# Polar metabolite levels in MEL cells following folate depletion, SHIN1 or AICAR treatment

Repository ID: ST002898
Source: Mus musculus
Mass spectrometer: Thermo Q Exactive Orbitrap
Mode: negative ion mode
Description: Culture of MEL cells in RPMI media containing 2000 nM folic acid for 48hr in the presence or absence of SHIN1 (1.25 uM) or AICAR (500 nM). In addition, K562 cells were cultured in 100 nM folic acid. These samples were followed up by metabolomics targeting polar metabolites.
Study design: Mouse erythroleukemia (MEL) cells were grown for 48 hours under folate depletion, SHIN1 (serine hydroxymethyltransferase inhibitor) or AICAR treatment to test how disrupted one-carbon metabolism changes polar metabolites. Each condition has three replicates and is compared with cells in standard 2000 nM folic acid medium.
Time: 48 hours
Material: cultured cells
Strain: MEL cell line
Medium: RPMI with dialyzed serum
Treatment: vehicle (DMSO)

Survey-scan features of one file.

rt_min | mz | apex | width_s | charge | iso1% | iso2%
10.57 | 307.030 | 9.6e4 | 9 | - | - | -
10.57 | 215.019 | 8.9e4 | 18 | - | - | -
10.57 | 387.041 | 8.7e4 | 14 | - | - | -
10.57 | 277.020 | 6.4e4 | 21 | - | - | -
10.57 | 205.035 | 6.3e4 | 9 | - | - | -
10.57 | 154.014 | 6.3e4 | 21 | - | - | -
10.57 | 489.993 | 6.3e4 | 12 | - | - | -
10.57 | 309.046 | 5.9e4 | 14 | - | - | -
10.61 | 395.027 | 8.5e5 | 14 | 1 | 10 | -
10.61 | 279.052 | 8.5e5 | 9 | - | - | -
10.61 | 365.017 | 7.5e5 | 12 | - | - | -
10.61 | 229.011 | 3.4e5 | 16 | - | - | -
10.61 | 369.031 | 3.3e5 | 12 | - | - | -
10.61 | 376.020 | 2.8e5 | 9 | - | - | -
10.61 | 364.020 | 1.7e5 | 9 | - | - | -
10.61 | 242.030 | 1.6e5 | 12 | - | - | -
10.61 | 385.025 | 1.6e5 | 9 | - | - | -
10.61 | 184.025 | 1.3e5 | 12 | - | - | -
10.61 | 294.082 | 8.8e4 | 21 | - | - | -
10.61 | 216.051 | 6.8e4 | 12 | - | - | -
10.61 | 140.035 | 6.1e4 | 46 | - | - | -
10.64 | 320.030 | 6.7e5 | 11 | - | - | -
10.64 | 358.955 | 2.5e5 | 21 | - | - | -
10.64 | 394.031 | 2.0e5 | 16 | - | - | -
10.64 | 335.073 | 8.3e4 | 37 | - | - | -
10.64 | 312.093 | 7.4e4 | 18 | - | - | -
10.68 | 228.012 | 1.7e5 | 14 | - | - | -
10.68 | 277.037 | 1.5e5 | 9 | - | - | -
10.68 | 371.017 | 1.5e5 | 11 | - | - | -
10.68 | 228.051 | 7.8e4 | 12 | - | - | -
10.72 | 105.015 | 8.2e5 | 9 | - | - | -
10.72 | 280.977 | 6.9e5 | 18 | - | - | -
10.72 | 384.042 | 5.8e5 | 14 | - | - | -
10.72 | 141.030 | 3.7e5 | 18 | - | - | -
10.72 | 437.034 | 3.1e5 | 14 | - | - | -
10.72 | 236.041 | 2.8e5 | 11 | - | - | -
10.72 | 105.047 | 2.6e5 | 16 | - | - | -
10.72 | 279.981 | 2.4e5 | 21 | - | - | -
10.72 | 376.985 | 2.3e5 | 14 | - | - | -
10.72 | 105.013 | 2.2e5 | 14 | - | - | -
10.72 | 96.977 | 2.1e5 | 78 | - | - | -
10.72 | 406.024 | 2.1e5 | 14 | - | - | -
10.72 | 327.027 | 1.9e5 | 14 | - | - | -
10.72 | 142.014 | 1.8e5 | 18 | - | - | -
10.72 | 325.077 | 1.7e5 | 23 | - | - | -
10.72 | 350.054 | 1.5e5 | 14 | - | - | -
10.72 | 576.990 | 1.4e5 | 14 | - | - | -
10.72 | 177.011 | 1.3e5 | 9 | - | - | -
10.72 | 111.020 | 1.3e5 | 16 | - | - | -
10.72 | 406.011 | 1.1e5 | 11 | - | - | -
10.76 | 391.031 | 8.4e5 | 11 | - | - | -
10.76 | 134.045 | 7.0e5 | 11 | - | - | -
10.76 | 474.948 | 4.3e5 | 11 | 1 | 27 | -
10.76 | 292.067 | 4.2e5 | 16 | - | - | -
10.76 | 348.038 | 2.6e5 | 11 | - | - | -
10.76 | 378.961 | 1.1e5 | 9 | - | - | -
10.76 | 422.038 | 1.1e5 | 18 | - | - | -
10.76 | 154.983 | 7.6e4 | 14 | - | - | -
10.80 | 275.021 | 7.7e5 | 9 | - | - | -
10.80 | 247.026 | 6.5e5 | 14 | - | - | -
10.80 | 219.031 | 5.1e5 | 16 | - | - | -
10.80 | 556.973 | 4.0e5 | 11 | - | - | -
10.80 | 352.981 | 3.8e5 | 9 | - | - | -
10.80 | 193.035 | 2.4e5 | 11 | - | - | -
10.80 | 203.000 | 2.2e5 | 21 | - | - | -
10.80 | 290.019 | 2.0e5 | 16 | - | - | -
10.80 | 246.030 | 1.7e5 | 11 | - | - | -
10.80 | 90.752 | 1.7e5 | 16 | - | - | -
10.80 | 131.015 | 1.7e5 | 18 | - | - | -
10.80 | 392.972 | 1.5e5 | 11 | - | - | -
10.80 | 105.030 | 1.4e5 | 11 | - | - | -
10.80 | 218.035 | 1.4e5 | 14 | - | - | -
10.80 | 236.987 | 1.3e5 | 11 | - | - | -
10.80 | 87.998 | 1.1e5 | 11 | - | - | -
10.83 | 95.980 | 3.7e5 | 198 | - | - | -
10.83 | 365.053 | 3.0e5 | 9 | - | - | -
10.83 | 480.981 | 2.4e5 | 14 | - | - | -
10.83 | 168.990 | 2.4e5 | 9 | - | - | -
10.83 | 198.973 | 2.1e5 | 18 | - | - | -
10.83 | 350.073 | 1.9e5 | 11 | - | - | -
10.83 | 208.993 | 1.8e5 | 16 | - | - | -
10.83 | 347.002 | 1.7e5 | 9 | - | - | -
10.83 | 161.045 | 1.4e5 | 9 | - | - | -
10.83 | 237.025 | 1.3e5 | 11 | - | - | -
10.83 | 250.971 | 1.3e5 | 9 | - | - | -
10.83 | 232.961 | 1.2e5 | 16 | - | - | -
10.83 | 502.950 | 1.0e5 | 14 | 1 | 15 | -
10.83 | 133.055 | 9.7e4 | 9 | - | - | -
10.87 | 170.993 | 9.2e5 | 14 | - | - | -
10.87 | 318.046 | 8.2e5 | 14 | 1 | 13 | -
10.87 | 337.082 | 4.3e5 | 9 | - | - | -
10.87 | 507.043 | 3.8e5 | 7 | 1 | 20 | -
10.87 | 105.025 | 2.5e5 | 9 | - | - | -
10.87 | 467.044 | 1.9e5 | 11 | - | - | -
10.87 | 506.046 | 8.6e4 | 7 | - | - | -
10.91 | 407.007 | 6.3e5 | 11 | - | - | -
10.91 | 146.009 | 4.0e5 | 9 | - | - | -
10.91 | 537.053 | 2.3e5 | 9 | - | - | -
10.95 | 426.982 | 8.8e5 | 14 | - | - | -
10.95 | 385.026 | 4.0e5 | 27 | - | - | -
